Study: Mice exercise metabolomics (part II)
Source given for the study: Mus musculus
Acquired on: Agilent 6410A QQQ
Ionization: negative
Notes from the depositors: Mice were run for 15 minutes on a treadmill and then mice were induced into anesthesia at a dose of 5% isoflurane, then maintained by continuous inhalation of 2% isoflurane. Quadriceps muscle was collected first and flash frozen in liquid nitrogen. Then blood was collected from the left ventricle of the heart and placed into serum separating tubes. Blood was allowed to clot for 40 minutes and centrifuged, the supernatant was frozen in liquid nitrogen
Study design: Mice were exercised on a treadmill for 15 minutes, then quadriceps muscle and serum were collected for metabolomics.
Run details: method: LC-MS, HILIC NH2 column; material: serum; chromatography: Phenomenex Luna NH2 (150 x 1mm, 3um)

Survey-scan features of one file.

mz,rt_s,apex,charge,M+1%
210.934,1421,5.8e3,-,-
364.892,1435,2.7e3,-,-
292.895,1437,3.3e3,-,-
247.045,1437,3.0e3,-,-
288.914,1438,5.6e3,1,15
208.943,1439,1.2e4,-,-
232.929,1440,2.1e4,-,-
210.936,1440,5.4e3,-,-
233.929,1440,3.9e3,-,-
255.237,1440,3.0e3,-,-
335.906,1444,2.3e3,-,-
336.902,1446,8.6e3,1,27
136.941,1448,3.5e3,1,12
234.926,1448,3.2e3,-,-
330.922,1449,3.6e3,1,31
207.074,1450,5.7e3,1,16
287.916,1450,2.4e3,-,-
175.047,1451,1.0e4,-,-
210.937,1451,5.5e3,-,-
136.939,1455,3.5e3,-,-
247.045,1456,3.5e3,-,-
207.072,1461,5.5e3,1,20
136.941,1461,3.9e3,1,11
335.904,1462,2.3e3,-,-
255.237,1468,2.7e3,-,-
474.846,1469,2.4e3,-,-
310.906,1471,2.3e3,-,-
286.916,1477,1.2e4,-,-
173.961,1477,3.0e3,-,-
257.929,1477,2.7e3,-,-
210.936,1478,6.2e3,-,-
208.939,1480,1.4e4,-,-
232.929,1481,2.1e4,-,-
154.952,1481,1.3e4,-,-
175.048,1484,1.1e4,-,-
233.928,1484,3.6e3,-,-
172.962,1485,2.1e4,1,12
286.918,1485,1.2e4,-,-
207.075,1485,5.7e3,-,-
247.046,1485,3.3e3,-,-
136.939,1488,3.5e3,1,11
288.912,1489,5.3e3,-,-
255.235,1489,2.9e3,-,-
257.926,1489,2.5e3,-,-
258.925,1490,9.3e3,-,-
396.869,1490,4.2e3,-,-
208.938,1491,1.4e4,-,-
173.960,1491,2.8e3,-,-
172.962,1494,2.1e4,-,-
234.926,1495,3.4e3,-,-
207.072,1496,5.5e3,1,18
247.045,1497,3.8e3,-,-
232.927,1498,2.2e4,-,-
136.943,1498,3.7e3,-,-
257.930,1498,2.7e3,-,-
314.910,1498,2.6e3,-,-
286.915,1499,1.2e4,-,-
154.951,1500,1.2e4,-,-
207.075,1500,5.5e3,-,-
364.893,1501,2.7e3,-,-
255.238,1501,2.4e3,-,-
337.904,1501,2.4e3,-,-
310.907,1502,2.2e3,-,-
288.916,1503,5.2e3,-,-
172.965,1511,2.2e4,-,-
234.931,1512,3.2e3,-,-
136.941,1513,3.6e3,-,-
335.904,1513,2.3e3,-,-
330.924,1514,3.5e3,-,-
234.927,1514,3.0e3,-,-
247.049,1516,3.7e3,-,-
173.961,1517,2.8e3,-,-
172.961,1519,2.1e4,-,-
336.901,1519,8.2e3,-,-
247.045,1519,3.8e3,1,15
314.910,1519,2.5e3,-,-
257.929,1519,2.5e3,-,-
312.916,1520,5.2e3,-,-
207.074,1522,5.9e3,-,-
336.903,1523,8.5e3,-,-
232.928,1525,2.2e4,-,-
312.911,1525,5.2e3,-,-
234.926,1525,3.0e3,-,-
310.905,1529,2.5e3,-,-
292.898,1530,3.4e3,-,-
232.932,1531,2.2e4,-,-
247.048,1531,3.1e3,-,-
136.940,1532,3.6e3,-,-
292.895,1532,3.1e3,-,-
312.915,1533,5.2e3,-,-
208.938,1534,1.4e4,-,-
154.951,1534,1.2e4,-,-
255.239,1534,2.6e3,-,-
258.925,1535,8.9e3,-,-
174.960,1535,2.5e3,-,-
233.929,1536,3.6e3,-,-
335.906,1538,2.6e3,-,-
311.914,1542,2.2e3,-,-
175.047,1543,1.2e4,-,-
233.928,1544,3.7e3,-,-
288.913,1546,5.6e3,-,-
330.923,1546,3.8e3,-,-
234.927,1546,3.5e3,-,-
208.938,1547,1.3e4,-,-
154.951,1547,1.3e4,-,-
174.959,1547,2.4e3,-,-
136.940,1548,3.4e3,-,-
257.933,1549,2.3e3,-,-
258.925,1550,9.3e3,-,-
956.975,1550,4.1e3,-,-
255.236,1550,2.6e3,-,-
172.962,1555,2.2e4,-,-
337.905,1557,2.3e3,-,-
364.894,1559,2.7e3,-,-
234.929,1560,3.8e3,-,-
173.961,1561,3.1e3,-,-
233.929,1562,3.9e3,-,-
292.895,1565,3.8e3,-,-
255.238,1565,2.4e3,-,-
258.925,1566,9.0e3,-,-
966.000,1569,7.6e3,-,-
312.912,1569,5.7e3,-,-
310.906,1569,2.3e3,-,-
207.072,1571,6.2e3,-,-
136.941,1575,3.7e3,-,-
234.926,1575,3.2e3,-,-
232.928,1577,2.2e4,-,-
337.901,1577,2.3e3,-,-
232.932,1579,2.1e4,-,-
208.938,1580,1.5e4,-,-
335.910,1581,2.2e3,-,-
330.926,1582,3.8e3,-,-
292.899,1582,2.9e3,-,-
314.912,1582,2.4e3,-,-
257.928,1584,2.5e3,-,-
174.959,1584,2.4e3,-,-
234.930,1585,3.4e3,-,-
286.916,1586,1.2e4,-,-
247.045,1588,3.8e3,-,-
967.002,1588,2.5e3,-,-
207.077,1590,6.7e3,-,-
292.898,1593,2.7e3,-,-
154.954,1595,1.2e4,-,-
136.944,1595,3.6e3,-,-
255.830,1598,2.2e3,-,-
173.962,1600,2.7e3,-,-
172.963,1603,2.5e4,-,-
288.917,1603,6.0e3,-,-
174.962,1603,2.7e3,-,-
154.952,1606,1.4e4,1,13
234.928,1606,3.0e3,-,-
208.939,1608,1.9e4,-,-
209.939,1608,2.4e3,-,-
312.913,1610,3.7e3,-,-
364.893,1610,2.5e3,-,-
957.970,1611,6.5e3,-,-
288.913,1611,6.1e3,1,17
286.917,1612,1.3e4,-,-
980.016,1613,4.8e4,1,23
955.972,1613,2.0e4,-,-
247.047,1613,5.6e3,-,-
805.988,1613,4.6e3,-,-
978.978,1613,3.3e3,-,-
503.282,1615,2.5e3,1,41
247.046,1622,7.3e3,-,-
235.188,1622,2.8e3,-,-
281.256,1622,2.3e3,-,-
174.962,1622,2.2e3,-,-
154.953,1623,1.0e4,-,-
255.239,1623,8.3e3,1,17
257.825,1623,2.4e3,-,-
258.928,1624,4.5e3,-,-
248.980,1625,2.5e4,-,-
283.270,1628,3.2e3,1,19
433.301,1628,2.4e3,-,-
157.129,1633,2.3e3,-,-
176.051,1635,2.5e3,-,-
261.062,1635,2.3e3,-,-
247.049,1636,7.3e3,-,-
232.932,1639,2.1e4,-,-
258.933,1639,4.0e3,-,-
157.134,1640,2.5e3,-,-
288.921,1641,6.7e3,-,-
210.938,1642,8.3e3,-,-
292.898,1642,2.2e3,-,-
234.928,1643,3.5e3,-,-
288.917,1647,6.2e3,-,-
258.927,1647,4.1e3,-,-
286.917,1650,1.3e4,-,-
336.903,1650,3.3e3,-,-
330.922,1650,2.2e3,1,31
119.035,1651,2.7e3,-,-
157.129,1651,2.5e3,-,-
364.894,1652,2.3e3,-,-
233.931,1653,3.3e3,-,-
208.939,1655,1.7e4,-,-
194.910,1655,3.2e3,1,22
232.929,1658,2.0e4,-,-
312.915,1659,3.0e3,1,26
172.962,1660,1.2e4,-,-
288.914,1660,6.2e3,-,-
233.927,1663,3.1e3,-,-
283.270,1667,2.8e3,-,-
312.912,1669,3.2e3,1,23
154.952,1670,5.8e3,-,-
249.042,1670,3.1e3,-,-
265.152,1670,2.8e3,-,-
176.050,1670,2.7e3,-,-
272.887,1670,2.2e3,1,23
286.921,1684,1.1e4,-,-
312.916,1684,2.6e3,-,-
210.939,1685,7.0e3,-,-
172.967,1687,1.0e4,-,-
194.916,1687,3.0e3,-,-
261.062,1690,2.6e3,-,-
172.965,1694,9.7e3,-,-
157.127,1699,2.9e3,-,-
247.046,1703,7.6e3,-,-
255.238,1703,5.5e3,-,-
272.889,1708,2.4e3,-,-
194.912,1709,3.2e3,-,-
312.912,1716,2.6e3,-,-
154.950,1718,4.4e3,-,-
248.975,1718,3.9e3,-,-
265.156,1722,2.8e3,-,-
194.911,1724,3.1e3,-,-
286.919,1725,9.1e3,-,-
247.050,1725,7.4e3,-,-
285.106,1725,2.6e3,-,-
255.239,1727,5.5e3,1,21
232.929,1729,1.4e4,1,19
154.952,1731,5.0e3,-,-
233.929,1731,2.7e3,-,-
249.042,1732,3.4e3,-,-
207.071,1740,1.1e4,-,-
248.977,1740,4.7e3,-,-
247.045,1741,8.5e3,-,-
210.936,1743,5.8e3,-,-
255.236,1744,5.8e3,1,20
272.887,1745,2.7e3,-,-
285.102,1745,2.6e3,-,-
175.047,1746,2.0e4,-,-
119.035,1747,3.1e3,-,-
249.039,1748,3.7e3,1,17
194.908,1748,3.3e3,-,-
265.153,1750,3.5e3,-,-
283.269,1750,3.3e3,1,21
261.064,1753,2.2e3,-,-
232.932,1754,1.4e4,-,-
208.939,1754,1.3e4,-,-
172.964,1754,8.5e3,-,-
288.917,1754,3.8e3,-,-
265.152,1755,3.3e3,-,-
248.980,1757,4.8e3,-,-
982.014,1757,2.6e3,-,-
249.043,1758,3.4e3,-,-
283.270,1759,2.8e3,-,-
175.046,1760,1.9e4,1,16
247.047,1760,8.3e3,-,-
210.936,1761,5.8e3,-,-
336.902,1762,2.7e3,-,-
172.961,1763,7.8e3,-,-
233.929,1763,2.5e3,-,-
288.912,1764,4.1e3,-,-
234.926,1764,2.2e3,-,-
154.950,1765,4.0e3,-,-
119.033,1767,2.5e3,-,-
258.924,1771,3.5e3,-,-
288.917,1772,3.5e3,-,-
232.928,1773,1.4e4,-,-
157.127,1773,2.7e3,-,-
258.929,1775,3.6e3,-,-
261.060,1776,2.8e3,-,-
247.044,1778,8.4e3,1,15
255.236,1778,6.3e3,-,-
207.072,1781,1.2e4,-,-
176.050,1782,2.5e3,-,-
154.953,1784,3.6e3,-,-
285.107,1784,2.5e3,-,-
172.964,1785,7.3e3,-,-
194.913,1785,2.9e3,-,-
175.050,1788,1.9e4,-,-
210.938,1788,5.5e3,-,-
283.268,1788,3.1e3,-,-
312.912,1788,2.7e3,-,-
285.104,1791,2.9e3,-,-
258.923,1794,3.3e3,-,-
249.040,1795,3.8e3,-,-
154.950,1795,3.4e3,-,-
261.062,1796,2.8e3,-,-
208.939,1797,1.2e4,-,-
258.927,1797,3.9e3,-,-
175.046,1805,1.9e4,-,-
312.915,1806,2.3e3,-,-
286.919,1810,7.2e3,-,-
194.909,1812,2.7e3,-,-
207.076,1813,1.2e4,-,-
232.932,1814,1.2e4,-,-
154.950,1815,3.7e3,-,-
258.923,1815,3.4e3,-,-
134.900,1817,2.3e3,-,-
172.965,1819,7.6e3,-,-
172.961,1820,7.9e3,-,-
261.059,1820,2.6e3,-,-
286.914,1821,8.2e3,-,-
176.048,1821,2.5e3,-,-
248.978,1826,5.6e3,-,-
312.911,1828,2.3e3,-,-
249.038,1833,4.0e3,-,-
258.924,1834,3.5e3,-,-
285.101,1834,2.7e3,-,-
283.266,1837,2.8e3,-,-
283.268,1839,3.0e3,-,-
154.950,1843,3.3e3,-,-
172.964,1845,7.0e3,-,-
210.935,1845,5.4e3,-,-
249.041,1845,4.3e3,-,-
258.927,1846,3.7e3,-,-
258.924,1853,3.5e3,-,-
207.072,1856,1.4e4,1,15
176.048,1861,2.8e3,-,-
249.039,1876,4.4e3,-,-
208.937,1878,1.2e4,-,-
157.126,1907,3.3e3,-,-
285.104,1915,2.8e3,-,-
261.060,1916,3.1e3,-,-
248.975,1937,6.7e3,-,-
261.060,1937,3.2e3,-,-
955.972,1940,2.5e4,-,-
982.015,1946,2.3e3,-,-
261.058,1952,3.0e3,-,-
312.910,1957,2.5e3,-,-
232.927,1958,1.0e4,-,-
248.976,1960,6.3e3,-,-
283.267,1961,3.3e3,-,-
285.103,1961,2.8e3,-,-
261.060,1969,3.5e3,-,-
176.047,1970,2.7e3,-,-
956.975,1976,5.0e3,-,-
119.035,1984,3.2e3,-,-
248.975,1988,7.1e3,-,-
207.072,1991,1.2e4,-,-
208.937,1992,1.1e4,-,-
176.049,1992,2.4e3,-,-
197.810,1994,2.3e3,-,-
249.039,1997,5.0e3,-,-
312.911,2000,2.2e3,-,-
247.044,2004,1.1e4,-,-
172.959,2009,5.2e3,-,-
283.267,2009,3.1e3,1,22
980.016,2010,4.2e4,1,23
285.104,2010,2.6e3,-,-
288.917,2013,2.6e3,-,-
247.050,2014,1.1e4,-,-
208.944,2014,1.0e4,1,12
248.982,2014,7.2e3,-,-
249.045,2014,4.7e3,1,17
157.132,2014,3.1e3,-,-
283.274,2014,2.7e3,-,-
176.054,2014,2.3e3,-,-
172.967,2015,5.8e3,-,-
157.125,2026,3.1e3,-,-
258.924,2026,3.0e3,-,-
172.961,2029,5.8e3,-,-
176.048,2029,2.4e3,-,-
283.268,2030,3.2e3,-,-
285.103,2030,2.8e3,-,-
197.810,2040,2.3e3,-,-
258.923,2041,2.7e3,-,-
210.934,2051,5.0e3,-,-
258.926,2052,2.8e3,-,-
249.040,2056,5.2e3,-,-
261.059,2056,3.3e3,-,-
154.950,2058,2.7e3,-,-
258.922,2060,2.7e3,-,-
175.046,2068,1.7e4,-,-
258.924,2078,3.3e3,-,-
176.048,2081,2.4e3,-,-
258.925,2082,3.2e3,-,-
154.952,2082,2.7e3,-,-
